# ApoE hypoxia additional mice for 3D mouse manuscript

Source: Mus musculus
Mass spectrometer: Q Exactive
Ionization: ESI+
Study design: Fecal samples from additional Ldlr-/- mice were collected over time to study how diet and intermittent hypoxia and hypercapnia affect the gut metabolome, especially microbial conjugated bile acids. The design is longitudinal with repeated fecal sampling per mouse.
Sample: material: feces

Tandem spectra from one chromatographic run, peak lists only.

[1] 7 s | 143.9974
56.9653 14
70.0130 16
79.0182 100
81.0146 5
84.9599 88
88.0233 45
102.9705 18
120.9813 6
121.9666 5
122.0197 15

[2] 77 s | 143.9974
56.9654 13
70.0130 17
79.0182 100
81.0146 5
84.9599 53
88.0233 48
102.9705 11
120.0241 4
120.9813 4
122.0197 12

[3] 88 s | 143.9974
56.9653 13
70.0130 17
79.0181 100
81.0145 5
84.9599 37
88.0233 44
102.9705 7
120.0240 4
120.9813 3
122.0197 10

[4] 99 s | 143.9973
56.9653 14
70.0130 17
79.0182 100
81.0146 5
84.9599 17
88.0233 41
90.0197 2
102.9705 3
120.0240 3
122.0197 7

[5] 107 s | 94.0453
58.9983 3
62.0243 4
67.0547 5
68.0500 2
71.0295 100
72.0283 16
78.0372 2
80.0347 22
81.0334 5

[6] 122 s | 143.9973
56.9654 12
70.0130 16
79.0182 100
81.0146 5
84.9599 6
88.0234 46
90.0197 2
91.0276 2
121.9666 3
122.0197 6

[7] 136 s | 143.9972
56.9653 15
70.0130 18
79.0182 100
81.0145 5
84.9599 5
88.0233 43
90.0197 2
121.9666 3
122.0197 5

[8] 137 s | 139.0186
56.9654 100
74.0968 9
95.0857 2
96.0445 3
97.9916 6
98.0603 5
98.9844 20
116.0022 3
116.9666 7
121.0401 9

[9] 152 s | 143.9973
56.9653 14
70.0130 17
79.0182 100
81.0146 5
84.9599 3
88.0233 46
90.0198 2
91.0276 2
102.0341 2
122.0197 4

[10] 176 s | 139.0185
56.9654 100
93.0701 3
94.0653 4
97.9915 7
98.0602 4
98.9844 17
99.0556 3
112.0761 3
116.9665 3
121.0402 9

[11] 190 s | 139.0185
56.9654 100
96.0447 3
97.9916 5
98.0603 4
98.9844 16
99.0555 3
112.0397 3
112.0761 3
116.0025 4
121.0401 7

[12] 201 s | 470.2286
180.1025 14
303.1708 3
345.1451 100
346.1484 21
347.1595 2
429.2617 3
470.2294 4

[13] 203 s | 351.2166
93.0701 52
95.0857 63
269.1918 72
287.2019 57
289.2165 61
303.1960 82
305.2114 58
315.1961 61
333.2066 100
351.2154 84

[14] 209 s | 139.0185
56.9654 100
74.0968 3
94.0654 3
97.9916 6
98.0602 6
98.9844 16
99.0556 3
112.0759 3
116.0023 3
121.0401 10

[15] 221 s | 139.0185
56.9654 100
72.9376 3
74.0968 5
94.0654 3
95.0606 4
97.9916 5
98.0603 5
98.9844 19
113.9642 3
121.0402 11

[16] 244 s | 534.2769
126.0224 9
429.2318 20
447.2422 49
448.2473 12
465.2529 100
466.2562 33
483.2640 11
488.2686 15
493.2468 9
511.2603 11

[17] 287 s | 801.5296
86.0967 3
184.0741 28
411.2513 97
412.2547 39
413.2669 100
414.2703 21
454.2940 2

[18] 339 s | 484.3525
57.0704 2
59.0497 2
71.0859 2
85.0287 3
85.1014 2
89.0599 3
165.0913 4
321.2769 58
322.2804 13
484.3532 100

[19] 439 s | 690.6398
86.0966 11
95.0857 2
125.0003 6
184.0741 100
185.0773 3
264.2689 3
278.2847 3
292.3003 5
690.6382 11

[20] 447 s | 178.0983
57.9353 5
98.9615 8
116.9723 100
138.1032 3
139.9886 77
140.0825 4
140.9964 6
148.9622 16
164.0823 6
171.9781 9

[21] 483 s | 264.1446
84.9599 4
122.0717 100
144.0482 25
172.9525 6
173.1940 3
177.1279 5
182.9029 13
190.9640 3
195.9690 4
225.1446 3

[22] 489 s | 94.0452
53.0392 4
67.0547 10
68.0499 4
71.0295 100
72.0283 12
80.0347 17

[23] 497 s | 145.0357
62.9296 4
72.0812 10
81.0146 13
84.9599 100
90.0198 6
102.9705 21
120.9813 7
121.9666 25
122.0197 43
123.9649 5

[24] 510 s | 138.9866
56.9654 100
74.0968 31
80.9454 11
84.9599 10
97.9916 6
98.9559 5
115.9704 6
116.9666 70
116.9723 12
121.0400 7

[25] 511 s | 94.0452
53.0392 3
62.0244 6
67.0547 11
68.0499 4
71.0295 100
72.0283 13
80.0347 20
81.0335 4

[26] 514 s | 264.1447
84.9600 15
107.0860 4
122.0717 100
144.0484 22
154.9422 5
172.9529 8
195.9687 7
240.9113 5
242.8913 4
249.8655 4

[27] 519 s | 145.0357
72.0812 12
81.0146 18
84.9600 100
90.0198 12
100.0759 4
102.9705 21
120.9813 7
121.9667 24
122.0197 59
123.9649 5

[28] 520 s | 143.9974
56.9654 13
70.0130 16
79.0182 100
84.9599 77
88.0233 44
102.9705 14
120.0241 5
120.9813 5
121.9666 6
122.0197 15

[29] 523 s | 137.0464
56.9654 100
72.9375 4
74.0968 24
80.9453 6
97.9916 6
98.9844 5
115.9704 4
116.9666 43
116.9723 8
121.0402 4

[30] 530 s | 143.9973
56.9653 15
70.0130 17
79.0182 100
81.0146 5
84.9599 74
88.0233 46
102.9705 14
120.9813 5
121.9666 6
122.0197 14

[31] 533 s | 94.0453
62.0243 4
67.0546 6
68.0499 3
71.0295 100
72.0282 14
80.0347 25
81.0334 4
